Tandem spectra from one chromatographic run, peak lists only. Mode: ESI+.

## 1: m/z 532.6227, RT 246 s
87.044, int 5
89.063, int 8
133.085, int 10
177.111, int 5
371.223, int 5
393.210, int 4
429.177, int 7
437.749, int 6
438.242, int 8
457.192, int 4
469.167, int 5
481.265, int 11
484.760, int 5
505.251, int 4
516.697, int 4
525.281, int 5
529.294, int 4
529.934, int 4
530.605, int 28
530.945, int 34
532.617, int 100

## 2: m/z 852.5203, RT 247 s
852.511, int 100

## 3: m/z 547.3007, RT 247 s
89.059, int 4
133.086, int 6
144.075, int 4
159.095, int 4
177.164, int 3
188.111, int 4
221.140, int 4
243.123, int 4
266.034, int 3
299.147, int 3
349.181, int 3
351.072, int 3
353.161, int 4
362.191, int 3
369.134, int 3
375.113, int 3
393.215, int 4
412.292, int 7
437.238, int 4
452.281, int 7
463.162, int 4
493.214, int 4
510.245, int 3
525.293, int 4
545.286, int 32
545.622, int 31
547.294, int 100

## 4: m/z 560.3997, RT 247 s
89.061, int 6
117.095, int 4
133.086, int 6
159.031, int 6
177.115, int 4
182.048, int 5
199.023, int 5
245.053, int 5
250.112, int 31
263.140, int 8
265.135, int 8
382.149, int 7
387.213, int 25
393.214, int 4
437.234, int 6
459.283, int 9
481.263, int 6
482.132, int 4
490.863, int 5
526.300, int 6
546.288, int 4
557.264, int 5
558.181, int 17
560.393, int 100

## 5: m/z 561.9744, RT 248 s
89.061, int 5
133.983, int 3
151.071, int 3
166.090, int 5
182.051, int 5
188.103, int 5
250.110, int 5
251.119, int 6
299.139, int 7
314.379, int 3
385.163, int 4
387.223, int 5
388.212, int 4
393.206, int 6
435.246, int 4
437.238, int 12
481.265, int 7
498.186, int 4
516.206, int 4
547.286, int 4
559.237, int 4
559.958, int 17
560.293, int 19
560.403, int 5
561.967, int 100

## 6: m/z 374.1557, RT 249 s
85.054, int 1
112.077, int 1
215.028, int 7
217.041, int 2
224.062, int 1
229.037, int 1
230.049, int 14
231.056, int 25
232.061, int 6
243.057, int 59
244.060, int 12
249.066, int 2
253.086, int 1
258.068, int 2
261.064, int 3
271.079, int 2
272.082, int 8
272.126, int 1
273.087, int 2
274.099, int 2
295.098, int 5
296.097, int 2
300.082, int 5
314.092, int 1
356.141, int 100
357.145, int 21
358.144, int 1
374.151, int 85

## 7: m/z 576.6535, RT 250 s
89.060, int 33
156.075, int 19
177.116, int 20
222.917, int 13
281.177, int 12
283.172, int 14
293.134, int 13
331.225, int 12
393.218, int 19
463.045, int 13
481.266, int 26
511.685, int 13
558.339, int 12
561.178, int 13
568.286, int 13
569.304, int 14
574.244, int 15
574.638, int 100
574.969, int 60

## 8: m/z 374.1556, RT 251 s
58.962, int 5
200.960, int 2
203.037, int 2
215.024, int 10
217.040, int 4
230.049, int 15
231.056, int 34
232.067, int 4
238.063, int 3
243.057, int 56
244.061, int 13
248.061, int 3
249.069, int 4
253.087, int 5
261.067, int 3
270.974, int 3
271.088, int 2
272.080, int 7
300.078, int 3
301.080, int 3
313.109, int 3
313.947, int 3
316.956, int 2
317.198, int 2
356.140, int 100
357.146, int 21
358.146, int 3
374.151, int 78

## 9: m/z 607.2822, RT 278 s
135.080, int 19
141.020, int 41
147.081, int 100
159.028, int 22
161.096, int 22
171.080, int 30
173.096, int 28
174.100, int 20
185.095, int 16
187.111, int 15
211.113, int 21
223.112, int 27
225.127, int 46
227.141, int 22
237.130, int 27
263.142, int 47
265.160, int 29
267.172, int 14
275.142, int 14
277.159, int 29
295.172, int 24
305.154, int 38
323.164, int 95
325.183, int 27
327.197, int 18
341.174, int 33
413.232, int 79
414.236, int 20

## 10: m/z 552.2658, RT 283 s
126.022, int 5
190.956, int 6
197.081, int 13
213.967, int 5
273.156, int 5
288.928, int 6
333.951, int 5
419.216, int 4
429.294, int 4
445.161, int 5
454.292, int 100
455.296, int 33
472.301, int 6
511.220, int 4

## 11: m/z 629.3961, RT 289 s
145.102, int 9
149.131, int 8
161.134, int 12
175.149, int 9
177.126, int 7
189.164, int 11
201.164, int 18
203.180, int 9
212.122, int 9
213.169, int 7
215.183, int 10
227.178, int 8
252.159, int 8
253.189, int 13
297.261, int 8
321.254, int 9
339.269, int 30
381.316, int 44
382.312, int 9
399.328, int 75
400.329, int 20
414.300, int 100
415.301, int 39
416.306, int 10
417.336, int 19
452.248, int 8
470.260, int 27
550.216, int 9

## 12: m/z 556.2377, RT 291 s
95.089, int 6
133.105, int 4
135.115, int 4
142.939, int 100
147.117, int 4
148.120, int 6
151.076, int 6
159.113, int 9
161.138, int 4
173.131, int 6
175.152, int 4
177.161, int 4
201.168, int 6
245.193, int 3
273.189, int 4
321.258, int 13
322.260, int 6
339.268, int 16
355.274, int 5
381.090, int 4
414.313, int 4
420.224, int 4
436.280, int 16
437.289, int 6
457.322, int 7
458.259, int 8
476.280, int 7
477.350, int 4

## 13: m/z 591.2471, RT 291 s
157.102, int 3
201.171, int 3
229.963, int 4
294.122, int 3
320.126, int 3
395.161, int 3
408.258, int 6
413.231, int 5
426.258, int 3
427.274, int 4
450.233, int 3
452.247, int 100
453.252, int 23
454.251, int 5
456.056, int 3
468.285, int 3
470.259, int 84
471.260, int 20
472.264, int 3
488.271, int 19
489.273, int 4
490.277, int 5
506.223, int 3
547.192, int 3
550.213, int 18
551.217, int 6
574.239, int 4

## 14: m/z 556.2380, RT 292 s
95.086, int 7
135.119, int 5
142.939, int 100
151.076, int 6
159.117, int 6
163.146, int 5
195.107, int 7
200.979, int 5
201.162, int 9
213.165, int 6
215.174, int 6
239.180, int 6
255.118, int 5
265.199, int 6
281.236, int 6
299.142, int 6
320.137, int 6
321.258, int 12
339.265, int 10
343.265, int 18
365.238, int 6
416.310, int 5
436.286, int 16
437.286, int 6
458.259, int 6
476.277, int 6
477.284, int 6
501.287, int 6

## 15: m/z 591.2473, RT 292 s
113.985, int 6
137.061, int 7
154.930, int 8
161.134, int 8
181.158, int 6
190.954, int 6
195.961, int 9
208.063, int 8
331.158, int 7
355.260, int 9
393.213, int 35
411.226, int 13
413.241, int 11
429.234, int 10
452.249, int 100
453.248, int 25
454.258, int 10
456.261, int 7
470.259, int 80
471.259, int 21
488.273, int 15
491.177, int 27
509.184, int 18
510.187, int 8
527.186, int 7
547.190, int 9
550.218, int 13
553.208, int 7

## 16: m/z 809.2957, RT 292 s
64.977, int 5
299.140, int 22
301.120, int 5
457.170, int 5
475.177, int 21
476.174, int 7
477.149, int 5
575.189, int 7
603.182, int 12
633.248, int 13
654.080, int 7
657.178, int 7
769.333, int 6
809.288, int 100

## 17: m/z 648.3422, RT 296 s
99.986, int 4
139.036, int 4
151.074, int 4
192.107, int 4
217.031, int 4
273.186, int 3
381.320, int 11
382.318, int 5
454.289, int 11
455.288, int 4
472.306, int 100
473.306, int 18
474.311, int 7
475.341, int 87
476.340, int 23
493.357, int 4
648.333, int 24

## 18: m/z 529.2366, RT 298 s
223.101, int 19
231.092, int 6
241.109, int 17
259.123, int 26
260.119, int 6
319.192, int 4
335.181, int 6
337.206, int 10
352.295, int 5
353.202, int 47
354.208, int 11
357.238, int 12
371.210, int 100
372.216, int 18
373.215, int 8
381.321, int 5
389.227, int 8
390.223, int 6
396.218, int 4
399.324, int 8
403.294, int 4
479.280, int 4
511.219, int 4
529.235, int 30

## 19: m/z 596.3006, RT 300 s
237.097, int 2
299.141, int 4
300.159, int 2
345.154, int 2
485.394, int 2
504.394, int 2
513.261, int 2
560.272, int 2
576.261, int 2
578.287, int 5
579.284, int 2
593.333, int 2
594.277, int 14
594.335, int 3
596.294, int 100

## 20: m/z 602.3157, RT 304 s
201.163, int 4
262.052, int 3
285.116, int 3
295.100, int 3
387.334, int 3
498.962, int 3
540.243, int 4
548.275, int 7
549.283, int 3
567.293, int 4
581.295, int 3
596.294, int 3
599.294, int 10
600.303, int 11
602.311, int 100

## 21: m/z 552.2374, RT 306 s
135.118, int 4
136.921, int 3
154.934, int 3
163.152, int 8
175.146, int 3
201.165, int 11
251.102, int 3
269.108, int 5
349.067, int 3
357.280, int 3
395.227, int 59
396.231, int 17
411.115, int 3
413.237, int 100
414.238, int 28
431.247, int 35
432.251, int 12
449.258, int 10
450.260, int 4
493.194, int 96
494.195, int 33
495.194, int 8
511.204, int 86
512.208, int 22
513.206, int 5
529.212, int 48
530.220, int 21
531.213, int 4

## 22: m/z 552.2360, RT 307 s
121.102, int 4
135.118, int 4
147.118, int 3
149.133, int 4
161.133, int 5
163.147, int 4
175.147, int 4
201.164, int 5
215.179, int 3
272.996, int 5
349.065, int 7
357.279, int 3
395.226, int 74
396.232, int 17
413.237, int 89
414.241, int 32
417.231, int 3
431.246, int 41
432.251, int 11
449.255, int 9
493.194, int 100
494.198, int 23
495.195, int 8
511.203, int 80
512.209, int 22
513.209, int 8
529.214, int 35
530.215, int 7

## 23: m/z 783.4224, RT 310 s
678.942, int 3
783.412, int 100

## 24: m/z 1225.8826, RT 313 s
355.264, int 10
356.267, int 2
373.274, int 41
374.278, int 10
375.282, int 1
391.285, int 6
392.288, int 2
781.563, int 3
782.564, int 2
799.572, int 13
800.575, int 7
801.580, int 2
817.583, int 100
818.586, int 53
819.590, int 14
820.591, int 2

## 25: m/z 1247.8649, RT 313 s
355.264, int 1
373.275, int 3
374.279, int 1
426.322, int 3
427.326, int 2
431.278, int 24
432.281, int 5
449.288, int 1
632.412, int 5
632.914, int 5
633.418, int 2
817.582, int 7
818.586, int 8
819.589, int 3
834.610, int 1
835.612, int 2
836.559, int 2
836.608, int 1
837.057, int 3
837.559, int 2
839.564, int 100
840.567, int 50
841.572, int 14
842.575, int 2
855.529, int 5
856.532, int 3

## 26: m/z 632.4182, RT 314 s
337.253, int 4
355.264, int 100
356.266, int 27
357.272, int 3
373.274, int 48
374.278, int 14
391.284, int 2
401.254, int 3
410.260, int 4
410.761, int 4
419.265, int 4
419.764, int 2
428.270, int 8
428.770, int 4
431.278, int 4
432.282, int 2
437.273, int 7
437.777, int 4
447.240, int 6
465.253, int 13
466.258, int 3
483.262, int 2
614.402, int 2
614.904, int 3
623.407, int 4
623.909, int 4
624.411, int 2
632.410, int 6

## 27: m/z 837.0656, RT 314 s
355.264, int 5
356.268, int 1
373.275, int 13
374.279, int 3
391.285, int 2
426.322, int 17
427.326, int 5
431.277, int 100
432.281, int 19
433.284, int 3
449.287, int 6
450.292, int 1
623.405, int 2
623.909, int 1
632.412, int 14
632.914, int 11
633.415, int 5
633.915, int 2
799.573, int 2
817.582, int 10
818.585, int 6
819.590, int 2

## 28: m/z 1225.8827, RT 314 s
355.264, int 10
356.268, int 3
373.275, int 42
374.278, int 11
375.280, int 1
391.285, int 6
392.290, int 1
781.563, int 2
782.561, int 1
799.572, int 12
800.576, int 7
801.577, int 2
817.583, int 100
818.586, int 54
819.589, int 14
820.594, int 3

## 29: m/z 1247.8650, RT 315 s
373.275, int 3
374.275, int 1
426.320, int 4
427.326, int 3
431.278, int 26
432.281, int 5
433.287, int 1
449.289, int 2
632.412, int 3
632.913, int 3
633.417, int 2
817.584, int 5
818.585, int 8
819.586, int 3
834.612, int 1
835.613, int 2
836.616, int 1
839.565, int 100
840.569, int 50
841.571, int 15
842.572, int 2
855.530, int 4
856.533, int 2

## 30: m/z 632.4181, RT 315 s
337.254, int 4
355.264, int 100
356.267, int 32
357.272, int 3
373.274, int 49
374.276, int 13
375.280, int 2
401.250, int 2
410.258, int 7
410.763, int 2
419.262, int 3
419.769, int 2
428.264, int 8
428.770, int 4
431.274, int 6
437.275, int 7
437.772, int 3
447.243, int 6
465.251, int 13
466.259, int 5
483.264, int 2
605.399, int 2
614.397, int 2
614.901, int 3
623.407, int 4
623.910, int 5
624.411, int 2
632.410, int 6

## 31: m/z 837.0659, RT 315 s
355.263, int 5
356.267, int 2
373.274, int 14
374.279, int 3
391.286, int 2
426.322, int 19
427.325, int 6
431.277, int 100
432.281, int 20
433.285, int 3
449.288, int 6
450.290, int 1
623.410, int 1
623.910, int 1
632.413, int 11
632.912, int 8
633.415, int 4
633.917, int 1
799.572, int 2
800.582, int 1
817.582, int 10
818.586, int 6
819.588, int 2

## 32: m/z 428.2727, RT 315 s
145.102, int 1
147.117, int 2
159.117, int 2
161.133, int 1
199.148, int 1
213.165, int 3
227.143, int 2
227.179, int 1
241.197, int 1
245.155, int 4
247.170, int 2
254.203, int 1
259.171, int 1
261.185, int 2
273.185, int 1
319.242, int 2
337.253, int 4
355.264, int 100
356.268, int 26
357.271, int 4
373.274, int 8
374.278, int 2
411.222, int 2

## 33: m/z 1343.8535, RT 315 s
431.274, int 2
839.564, int 100
840.566, int 51
841.571, int 15
842.572, int 2
1247.855, int 1

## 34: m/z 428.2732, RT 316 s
107.086, int 1
133.102, int 1
145.101, int 2
147.117, int 2
159.117, int 2
161.133, int 2
173.134, int 2
193.123, int 1
199.150, int 3
213.165, int 4
227.179, int 2
241.196, int 1
245.154, int 5
247.169, int 2
254.203, int 1
255.211, int 1
259.169, int 1
261.185, int 2
273.185, int 1
319.245, int 2
337.253, int 3
355.264, int 100
356.267, int 27
357.269, int 4
373.273, int 6
374.277, int 3
393.211, int 2
411.220, int 2

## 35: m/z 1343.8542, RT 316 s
431.275, int 3
839.564, int 100
840.568, int 50
841.574, int 14
842.583, int 2
1248.871, int 1

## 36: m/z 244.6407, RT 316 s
81.071, int 23
91.054, int 18
93.070, int 24
95.086, int 20
97.967, int 21
105.069, int 24
107.085, int 41
117.071, int 16
119.086, int 13
131.085, int 12
133.103, int 14
139.008, int 11
145.102, int 19
159.117, int 12
169.072, int 23
170.078, int 41
172.125, int 13
176.078, int 17
177.085, int 23
179.082, int 13
185.048, int 12
196.095, int 20
197.106, int 22
203.101, int 12
206.115, int 45
215.120, int 31
224.125, int 100
233.130, int 30

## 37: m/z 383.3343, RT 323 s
67.054, int 12
81.070, int 31
83.086, int 15
85.028, int 12
95.085, int 93
97.102, int 20
98.973, int 5
103.039, int 6
109.101, int 100
110.104, int 7
123.119, int 18
135.119, int 6
144.102, int 21
147.117, int 7
155.087, int 5
165.165, int 26
183.175, int 24
217.003, int 5
224.940, int 6
229.107, int 10
253.151, int 5
299.141, int 5
365.318, int 10

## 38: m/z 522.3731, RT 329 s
86.096, int 17
119.084, int 9
121.103, int 9
132.103, int 53
159.117, int 7
197.132, int 8
199.147, int 14
209.133, int 28
211.146, int 10
213.166, int 21
214.144, int 21
215.147, int 11
223.147, int 8
227.143, int 13
227.180, int 8
241.158, int 12
241.195, int 10
243.173, int 9
265.194, int 7
295.205, int 7
295.245, int 13
319.242, int 47
320.247, int 14
337.253, int 100
338.257, int 23
468.348, int 78
469.351, int 26
470.349, int 7

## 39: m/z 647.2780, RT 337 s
159.118, int 6
190.085, int 9
205.100, int 10
233.126, int 5
254.132, int 5
255.114, int 12
264.109, int 6
273.121, int 6
281.133, int 5
299.110, int 12
299.142, int 100
300.142, int 31
301.116, int 9
309.121, int 6
327.131, int 9
328.152, int 5
329.151, int 9
381.148, int 5
436.301, int 7
441.170, int 9
442.168, int 16
443.177, int 6
470.287, int 62
471.284, int 10
473.297, int 6
515.223, int 8
555.307, int 5
647.273, int 39

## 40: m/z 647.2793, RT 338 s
115.039, int 6
162.089, int 5
190.086, int 7
207.111, int 7
229.103, int 5
255.113, int 13
256.110, int 5
283.113, int 5
286.131, int 5
287.141, int 7
295.110, int 4
299.097, int 5
299.138, int 100
300.138, int 16
301.123, int 12
317.116, int 7
327.134, int 13
329.147, int 13
331.133, int 9
397.178, int 10
413.178, int 9
441.169, int 6
443.183, int 12
470.290, int 34
471.295, int 13
515.227, int 7
644.013, int 9
645.018, int 5

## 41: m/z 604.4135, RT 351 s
151.014, int 5
191.109, int 8
465.271, int 5
601.231, int 6
604.406, int 100

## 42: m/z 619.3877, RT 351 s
125.991, int 2
208.965, int 2
217.033, int 5
291.942, int 3
329.959, int 2
331.953, int 5
349.958, int 3
351.968, int 4
352.939, int 3
354.935, int 2
373.964, int 3
391.972, int 4
393.970, int 11
413.977, int 10
415.974, int 9
416.958, int 3
444.348, int 3
455.988, int 19
457.981, int 4
475.995, int 12
477.994, int 25
478.955, int 2
478.996, int 2
496.000, int 3
540.007, int 100
541.008, int 6
558.016, int 26
602.019, int 3

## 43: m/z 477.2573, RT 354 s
107.084, int 2
109.100, int 1
165.092, int 3
175.148, int 2
199.096, int 1
292.831, int 1
340.273, int 1
357.277, int 4
358.287, int 1
376.238, int 1
395.229, int 9
396.231, int 4
411.219, int 1
413.236, int 23
414.241, int 5
415.238, int 2
431.248, int 69
432.251, int 22
433.253, int 2
434.260, int 1
449.258, int 100
449.362, int 1
450.260, int 37
451.259, int 4
453.238, int 2
467.268, int 17
468.272, int 5

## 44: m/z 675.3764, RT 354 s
121.101, int 3
163.150, int 3
165.051, int 3
167.108, int 3
188.080, int 3
201.166, int 3
205.154, int 3
261.220, int 4
283.123, int 3
357.279, int 3
449.255, int 6
450.244, int 4
481.331, int 10
498.319, int 4
499.337, int 100
500.343, int 31
501.341, int 8
502.350, int 4
551.219, int 3
591.375, int 5
600.366, int 3
675.369, int 16

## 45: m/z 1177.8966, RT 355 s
339.269, int 3
357.279, int 100
358.282, int 26
359.286, int 3
375.289, int 38
376.293, int 12
377.298, int 1
393.299, int 10
394.305, int 3
749.570, int 6
750.576, int 2
767.581, int 2
768.582, int 1
785.592, int 27
786.596, int 14
787.601, int 4

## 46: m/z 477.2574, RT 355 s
165.090, int 1
357.281, int 1
395.227, int 15
396.226, int 3
413.237, int 27
414.241, int 8
415.249, int 1
415.280, int 2
431.247, int 69
432.251, int 22
433.258, int 3
449.257, int 100
450.261, int 26
451.264, int 4
467.267, int 18
468.272, int 4

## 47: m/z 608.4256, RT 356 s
181.121, int 2
195.140, int 2
201.162, int 2
215.177, int 2
221.153, int 2
247.167, int 3
275.202, int 2
289.211, int 1
337.256, int 2
339.270, int 3
355.262, int 2
356.267, int 2
357.279, int 100
358.282, int 40
359.290, int 3
413.239, int 3
415.282, int 7
416.278, int 4
431.248, int 12
432.249, int 4
433.291, int 2
449.257, int 32
450.258, int 9
451.261, int 2
467.270, int 9
500.241, int 1
579.214, int 4
605.355, int 2

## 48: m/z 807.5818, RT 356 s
357.279, int 12
358.285, int 2
359.287, int 2
415.282, int 100
416.285, int 27
417.289, int 3
433.292, int 23
434.298, int 5
449.256, int 3
805.529, int 1

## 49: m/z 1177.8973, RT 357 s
357.280, int 100
358.251, int 5
358.284, int 27
359.280, int 4
375.291, int 49
376.296, int 10
393.297, int 11
394.300, int 6
699.280, int 3
749.578, int 4
750.578, int 5
767.580, int 6
785.590, int 32
785.907, int 3
785.965, int 3
786.598, int 23
787.600, int 5

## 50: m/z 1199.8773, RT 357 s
357.276, int 5
415.283, int 100
416.283, int 22
433.293, int 26
434.298, int 5
622.049, int 4
807.567, int 30
808.569, int 14
931.493, int 4

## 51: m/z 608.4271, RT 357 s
95.085, int 6
175.147, int 6
229.203, int 6
276.203, int 6
321.254, int 6
357.279, int 100
358.283, int 37
411.323, int 7
415.275, int 8
431.250, int 14
449.259, int 36
450.257, int 7
451.264, int 6
547.161, int 6
555.358, int 6
563.213, int 12
564.192, int 6
567.222, int 11
579.211, int 13
605.352, int 5

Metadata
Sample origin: Homo sapiens
Instrument: maXis
Preparation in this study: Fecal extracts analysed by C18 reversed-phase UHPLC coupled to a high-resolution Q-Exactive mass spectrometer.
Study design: Untargeted metabolomics of human fecal samples from people with inflammatory bowel disease (Crohn's disease, ulcerative colitis) and healthy people, to relate metabolite profiles to disease group and severity. Runs include extraction blanks, no-injection blanks and standard mixes.
Material: feces
Clinical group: Crohn's disease
Study: IBD Severity Part 2 Human Samples
